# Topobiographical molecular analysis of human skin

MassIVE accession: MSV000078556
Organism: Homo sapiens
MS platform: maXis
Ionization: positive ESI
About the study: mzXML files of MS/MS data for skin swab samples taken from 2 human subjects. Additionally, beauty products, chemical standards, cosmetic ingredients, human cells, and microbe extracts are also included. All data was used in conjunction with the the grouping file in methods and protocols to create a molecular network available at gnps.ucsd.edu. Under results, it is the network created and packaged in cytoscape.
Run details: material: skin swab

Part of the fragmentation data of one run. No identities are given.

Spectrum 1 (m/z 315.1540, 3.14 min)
105.033   344
105.068   123
107.049   818
108.052   153
125.059   42
133.064   342
134.070   112
142.079   55
147.080   47
149.059   999
150.062   78
151.043   59
151.072   42
156.093   47
158.119   49
161.133   47
163.044   44
163.077   53
169.093   55
177.090   42
178.078   42
183.008   45
185.103   45
191.106   191
194.123   51
201.161   42
219.077   51
239.116   42
253.091   49
269.084   49
271.142   45
277.186   44
280.151   42
283.106   51
295.135   66
313.170   45

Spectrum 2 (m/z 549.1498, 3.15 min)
107.081   62
129.101   79
143.119   70
155.118   65
167.200   73
173.131   68
181.049   68
186.130   81
199.032   76
205.131   68
233.077   144
233.128   65
238.962   68
239.087   68
276.135   81
288.818   62
303.119   62
305.212   65
307.141   65
319.174   65
320.134   116
337.104   999
338.109   222
339.108   65
348.170   76
367.117   65
428.170   97
508.323   92
526.998   87
527.979   76
541.655   65
546.283   73
546.640   73
547.263   70
547.329   84
549.157   403

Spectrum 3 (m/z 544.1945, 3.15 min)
95.043   86
117.070   97
138.033   86
141.103   157
143.001   86
146.065   101
152.839   86
153.052   94
154.061   161
173.113   86
181.047   999
182.052   90
185.081   337
186.084   86
197.076   101
199.061   254
201.121   90
233.077   198
281.138   94
283.150   120
284.151   146
309.191   97
325.091   120
325.123   90
335.178   180
337.103   666
338.109   90
343.100   441
344.107   135
363.065   90
365.139   90
455.320   97
459.691   97
505.302   138
507.496   135
530.492   116

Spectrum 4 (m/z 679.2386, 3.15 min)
133.062   52
149.065   52
151.038   86
151.079   52
209.085   54
275.032   60
277.163   65
284.104   47
295.082   69
304.174   47
320.122   52
335.188   67
337.105   607
337.159   99
337.195   50
338.107   134
341.163   56
360.195   50
363.212   47
365.136   999
365.191   47
366.138   273
367.141   103
368.216   58
369.357   47
410.224   65
415.208   50
419.229   54
427.188   52
449.682   52
458.273   50
471.117   56
511.119   52
532.144   56
624.805   60
667.899   50

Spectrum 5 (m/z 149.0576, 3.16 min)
102.004   19
105.033   315
106.036   51
107.093   22
118.066   19
119.034   19
121.007   19
123.116   16
147.083   25
149.059   999

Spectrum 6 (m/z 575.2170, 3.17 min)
163.067   50
211.092   61
233.077   129
234.084   41
241.054   42
365.135   999
366.138   270
367.145   97

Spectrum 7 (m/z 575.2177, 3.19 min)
137.058   58
149.059   119
179.001   54
233.079   79
327.161   59
365.135   999
365.191   54
366.139   353
367.138   51
470.177   45

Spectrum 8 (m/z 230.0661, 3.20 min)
105.034   494
106.037   76
149.059   999
150.061   176
197.013   55
211.096   533
212.100   118
213.099   46
230.069   480

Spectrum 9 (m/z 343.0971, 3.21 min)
91.056   49
95.047   47
105.033   431
121.029   49
122.032   97
130.158   53
133.063   47
137.058   160
143.068   47
143.103   49
149.055   45
150.067   45
151.077   45
163.074   999
164.078   122
173.116   51
181.049   162
183.100   51
184.069   45
185.123   57
195.139   47
209.123   47
213.176   49
217.048   57
229.100   45
236.046   45
255.104   51
265.009   49
269.149   51
272.066   47
291.196   51
301.072   47
325.094   67
341.153   108
341.223   57
343.098   49

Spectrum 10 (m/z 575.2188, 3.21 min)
105.034   53
137.058   60
149.056   74
197.010   48
233.079   131
263.125   53
267.054   41
295.131   44
363.038   55
365.135   999
366.139   295
367.139   41

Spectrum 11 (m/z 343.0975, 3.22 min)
105.033   567
105.069   46
106.036   68
132.101   51
133.101   49
137.080   44
141.054   46
148.088   46
156.076   48
159.073   44
160.997   48
163.075   999
164.078   95
167.105   46
168.078   55
174.124   51
181.049   200
182.052   53
184.933   46
215.029   44
227.172   48
230.073   53
237.153   48
244.064   49
265.009   63
267.046   74
269.136   48
297.111   44
306.185   55
307.184   67
325.088   139
325.170   44
326.095   82
334.154   49
341.186   55
341.260   65

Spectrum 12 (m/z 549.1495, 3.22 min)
110.070   52
128.075   42
145.017   40
181.049   43
233.077   112
336.187   58
337.058   65
337.104   999
337.193   65
338.105   263
339.111   52
357.089   74
505.186   42
511.614   42
540.092   46
549.156   373

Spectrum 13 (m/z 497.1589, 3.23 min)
106.070   69
110.035   67
125.059   84
126.061   64
137.058   116
146.094   64
151.038   999
152.042   128
154.064   101
160.991   86
169.048   279
179.000   101
185.078   422
186.082   99
197.015   81
212.978   69
223.073   106
233.078   101
248.096   64
267.049   101
279.134   101
280.134   86
285.022   183
287.009   99
289.137   128
295.082   155
296.081   106
297.147   252
298.155   148
313.092   491
314.097   128
315.154   67
316.162   67
441.165   64
459.138   67
495.276   96

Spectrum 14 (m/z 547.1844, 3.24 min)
143.117   53
145.022   41
153.051   53
181.048   49
233.078   185
335.177   55
336.189   59
337.103   999
338.107   318
365.125   50
526.998   44

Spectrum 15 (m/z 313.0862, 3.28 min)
91.057   58
103.055   55
105.034   421
106.038   53
109.100   100
113.061   58
116.064   60
123.083   58
139.115   74
141.096   66
149.059   999
150.065   92
155.106   87
171.097   63
173.129   76
181.125   63
183.032   58
191.113   68
207.143   55
208.140   58
211.083   68
237.095   66
239.175   66
249.150   55
265.052   55
270.099   76
272.030   89
275.215   71
277.067   58
279.100   63
279.138   166
293.178   63
294.168   68
295.082   58
309.058   55
311.103   55

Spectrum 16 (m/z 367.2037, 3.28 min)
251.127   62
309.162   76
365.134   999
365.192   164
367.208   267

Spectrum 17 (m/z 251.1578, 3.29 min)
96.046   52
103.057   52
119.086   64
119.101   69
121.066   55
122.057   57
125.095   109
126.065   64
135.080   52
143.103   55
146.056   52
146.072   57
153.028   64
159.113   52
167.069   62
170.058   55
179.060   67
179.107   55
185.101   79
189.125   64
190.133   52
201.091   59
207.091   55
209.072   72
211.084   57
214.088   64
217.095   55
217.162   55
225.070   69
233.134   62
234.162   55
243.229   59
249.101   97
249.145   188
249.190   57
251.161   999

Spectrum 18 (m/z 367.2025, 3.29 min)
251.125   122
309.168   50
365.134   999
365.190   141
365.229   73

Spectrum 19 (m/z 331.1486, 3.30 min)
91.052   156
105.033   237
113.095   58
121.064   58
128.063   83
137.060   101
141.069   61
149.059   999
150.064   159
151.072   61
152.058   63
163.077   61
165.064   58
167.069   61
178.055   63
181.062   61
182.076   63
183.089   76
189.090   141
191.140   58
195.077   93
207.098   63
210.064   63
221.062   68
255.099   131
259.146   68
272.098   76
277.179   101
285.106   101
287.127   209
288.122   83
295.190   88
299.191   61
313.144   106
316.131   63
329.165   66

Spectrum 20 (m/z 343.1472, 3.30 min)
94.038   42
98.991   44
105.033   334
105.069   42
106.041   49
113.978   44
119.088   46
127.056   44
132.057   47
137.058   71
144.054   51
149.094   46
163.074   999
163.156   47
164.077   281
165.084   62
177.091   47
181.047   42
191.088   49
193.103   49
197.023   44
199.053   42
200.105   55
201.060   49
203.140   47
217.100   44
245.052   47
264.120   47
277.084   46
305.108   44
307.146   67
307.189   73
309.202   46
311.165   49
341.184   55
341.263   60

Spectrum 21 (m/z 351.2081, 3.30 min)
97.063   47
107.049   45
115.076   54
121.103   52
133.089   56
135.007   45
181.079   47
181.125   45
193.122   52
198.186   60
207.146   49
215.145   47
223.104   49
231.129   45
233.082   47
233.162   45
236.098   45
237.113   47
238.115   45
245.133   65
249.128   47
251.083   45
254.865   56
261.037   52
261.135   49
275.135   56
300.116   49
308.138   47
313.313   49
326.092   47
333.206   85
335.185   63
341.143   47
341.220   54
349.194   164
351.212   999

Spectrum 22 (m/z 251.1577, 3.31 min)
121.106   319
129.067   297
132.057   202
133.105   234
135.080   255
139.032   234
143.049   213
157.061   213
159.115   213
160.052   276
161.060   213
163.107   213
165.137   287
166.982   244
174.085   202
179.107   202
190.087   223
193.089   202
199.079   585
206.115   234
207.141   287
211.068   202
212.034   223
213.010   244
215.087   244
217.022   255
221.044   287
229.070   287
231.138   244
232.142   191
235.118   223
237.082   234
247.083   223
249.111   404
249.145   999

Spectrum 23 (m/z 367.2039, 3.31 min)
251.126   180
291.162   41
309.168   68
365.135   999
365.192   124
367.208   455

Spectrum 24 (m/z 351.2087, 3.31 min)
91.054   48
103.079   65
107.090   63
111.083   59
123.045   53
125.091   50
131.083   46
137.061   61
146.994   44
151.093   46
162.063   42
165.127   44
167.036   82
187.070   44
191.108   59
195.111   46
212.109   50
215.026   48
225.115   61
229.070   53
231.063   44
233.086   55
235.096   57
236.101   44
277.103   72
285.076   53
293.145   76
297.193   46
311.082   44
319.036   53
331.228   44
332.216   84
339.672   48
349.161   118
349.196   111
351.214   999

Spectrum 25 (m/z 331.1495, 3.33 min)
105.034   330
107.082   91
123.120   63
128.061   122
137.060   131
138.064   112
149.059   999
150.064   129
151.028   68
151.075   262
153.070   147
157.066   70
163.076   147
176.066   65
177.091   103
178.077   87
181.065   119
189.089   178
193.096   65
195.081   89
207.052   72
209.060   84
213.058   70
215.107   65
227.108   77
249.087   82
250.092   105
255.101   105
256.103   105
268.197   65
281.115   84
285.107   82
287.126   400
297.151   70
313.142   297
331.150   168

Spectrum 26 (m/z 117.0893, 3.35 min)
89.057   69
100.990   55
115.097   78
117.090   999

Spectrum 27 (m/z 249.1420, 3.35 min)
95.084   684
100.992   736
105.071   788
115.957   500
118.042   605
146.068   657
147.081   999
151.077   500
155.059   605
160.060   631
162.965   605
165.010   500
165.053   526
173.045   500
176.081   736
177.081   552
186.070   526
189.101   631
190.061   578
190.998   526
191.098   605
192.074   605
195.078   631
196.081   631
199.077   526
201.091   605
215.090   500
217.043   578
227.085   500
228.054   578
231.102   605
233.038   552
234.077   710

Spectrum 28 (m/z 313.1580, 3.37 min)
105.033   165
106.036   42
107.048   103
115.053   60
116.058   50
129.070   44
133.096   49
141.069   44
145.065   69
149.059   616
150.060   69
153.070   53
161.096   45
165.067   38
167.143   47
199.074   47
211.075   277
212.074   39
223.081   69
225.090   111
235.094   33
237.088   109
241.084   80
247.079   38
253.128   44
257.141   34
279.136   784
280.139   240
297.150   40
298.145   83
313.161   999

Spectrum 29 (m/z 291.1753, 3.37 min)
99.042   69
101.058   112
105.034   69
111.042   316
112.044   58
115.050   61
117.090   58
129.057   250
135.078   117
149.094   117
153.091   80
157.098   58
159.070   74
165.086   61
165.125   58
170.087   66
173.046   64
183.101   210
184.095   72
191.061   61
193.122   72
201.111   999
202.116   274
204.070   66
209.069   96
210.161   72
211.099   82
223.106   66
232.067   109
237.147   58
249.062   58
271.162   64
273.169   476
274.178   101
285.107   61
289.137   58

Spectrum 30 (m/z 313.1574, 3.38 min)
91.054   21
105.033   104
125.092   31
141.074   20
149.059   480
150.063   79
155.104   24
161.097   39
167.145   31
179.107   35
187.141   20
191.058   30
209.069   41
211.073   58
225.114   41
271.264   23
275.200   30
279.136   205
280.143   72
297.145   20
307.136   27
311.189   20
311.221   20
313.161   999

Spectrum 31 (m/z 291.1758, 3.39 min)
98.108   74
101.058   130
107.051   76
111.044   110
120.992   65
123.080   62
123.118   71
127.074   62
129.056   232
132.045   68
141.086   82
148.081   62
149.096   71
153.092   68
154.994   62
157.081   74
165.130   76
183.098   161
201.112   999
202.114   71
203.114   91
205.137   85
207.135   71
209.161   102
230.040   68
233.077   65
235.005   65
241.073   65
246.121   74
255.156   119
273.167   297
274.031   65
275.168   65
275.199   99
289.100   161
289.140   119

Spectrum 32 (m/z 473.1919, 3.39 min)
107.051   84
127.110   87
131.108   87
141.020   95
167.093   84
181.044   84
195.064   80
195.100   80
196.065   76
224.048   118
232.170   99
235.079   80
241.051   84
247.186   84
261.116   91
263.086   163
271.122   91
283.019   80
283.089   80
284.144   80
292.159   84
311.243   87
329.114   80
335.001   87
338.105   80
341.146   80
373.158   156
382.090   84
387.687   91
396.149   80
423.285   99
427.139   99
449.164   106
455.252   110
471.143   122
473.197   999

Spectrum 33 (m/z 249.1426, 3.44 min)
99.050   50
108.057   52
111.076   54
117.070   52
123.045   45
129.056   57
133.064   47
139.114   66
145.094   47
147.117   68
163.102   61
165.051   50
165.160   54
167.077   57
178.071   45
181.055   59
189.134   45
200.099   66
210.984   50
218.083   61
229.049   52
229.100   57
229.223   64
231.063   47
231.111   61
232.076   54
232.135   42
240.101   64
247.128   130
247.158   54
249.145   999

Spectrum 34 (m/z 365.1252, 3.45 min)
106.031   236
117.094   301
125.094   247
131.047   258
149.094   236
159.005   247
163.080   505
167.072   258
169.124   247
189.063   215
202.138   215
203.872   226
239.101   236
255.122   258
261.073   268
262.968   236
264.072   236
265.139   344
275.194   247
277.084   322
278.101   526
290.181   226
291.198   226
293.146   226
300.079   226
307.087   236
312.212   226
313.175   247
314.182   247
315.075   279
347.167   279
347.217   258
347.254   268
357.239   247
363.179   999
363.217   601

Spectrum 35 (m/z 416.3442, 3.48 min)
114.055   52
119.086   45
120.066   45
126.125   41
127.076   45
133.103   43
135.115   49
137.022   43
143.084   41
166.972   43
167.067   45
168.138   45
171.113   43
175.068   51
189.096   49
197.135   49
205.088   41
209.120   45
213.109   51
217.092   41
218.069   43
233.117   41
242.099   45
253.193   52
257.117   45
277.018   51
277.104   41
328.192   45
357.131   47
360.275   47
361.200   47
377.267   43
381.224   91
383.257   45
414.168   45
416.350   999

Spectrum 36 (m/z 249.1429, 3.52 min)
97.063   57
111.081   87
121.062   57
135.041   72
139.044   78
145.099   102
151.074   111
155.069   66
156.058   84
163.069   66
175.144   69
184.056   66
188.094   69
193.133   60
195.103   72
199.063   57
205.040   72
207.061   60
209.114   57
217.080   75
229.226   63
230.079   66
231.166   57
247.093   108
247.132   48
249.146   999

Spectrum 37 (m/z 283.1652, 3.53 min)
107.049   999
108.052   181
111.081   44
119.082   66
121.065   61
121.097   56
123.078   50
126.966   45
133.065   110
134.102   47
135.041   45
135.076   42
147.078   172
149.134   47
150.142   47
165.091   42
183.099   44
189.125   244
190.132   59
191.149   47
206.063   45
206.106   44
211.163   40
212.074   45
221.110   45
223.109   44
225.107   40
232.010   40
245.233   40
246.143   40
249.180   45
265.084   42
279.113   52
281.141   99
283.165   110

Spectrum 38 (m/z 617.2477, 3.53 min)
124.991   52
131.083   79
139.082   61
168.104   59
173.134   63
184.120   67
186.127   56
187.109   54
189.999   54
197.088   52
211.073   52
249.124   52
265.108   97
267.088   83
271.159   63
283.170   83
317.112   59
334.976   77
337.101   95
339.124   83
350.187   67
354.213   54
355.119   65
365.131   97
416.145   52
434.194   52
447.249   61
470.156   52
473.667   79
574.929   56
582.520   59
584.359   59
598.652   59
603.067   74
614.245   110
617.256   999

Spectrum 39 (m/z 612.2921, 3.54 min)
97.027   159
107.050   296
108.051   121
115.037   213
133.051   143
140.019   102
145.062   162
173.058   134
175.068   92
181.046   102
189.124   153
194.104   92
267.153   127
283.168   999
284.172   395
295.102   200
297.186   92
301.179   200
302.111   99
307.168   722
308.168   178
325.179   121
349.178   328
361.185   210
367.187   124
379.189   165
397.190   124
400.238   102
409.198   130
433.222   124
441.154   391
442.155   89
463.221   140
464.245   105
610.235   134
612.295   191

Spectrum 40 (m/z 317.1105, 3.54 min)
95.084   43
97.029   45
101.062   50
105.032   145
106.038   43
107.049   194
115.040   49
124.991   41
139.967   43
147.076   43
149.058   999
150.062   275
151.061   83
154.011   49
157.095   45
158.991   81
171.094   47
177.006   47
183.103   62
189.011   45
189.123   43
225.055   43
237.137   43
243.170   47
246.171   45
260.097   52
277.037   43
287.097   54
291.030   76
299.149   54
315.126   50
315.178   74
315.209   43
317.113   512
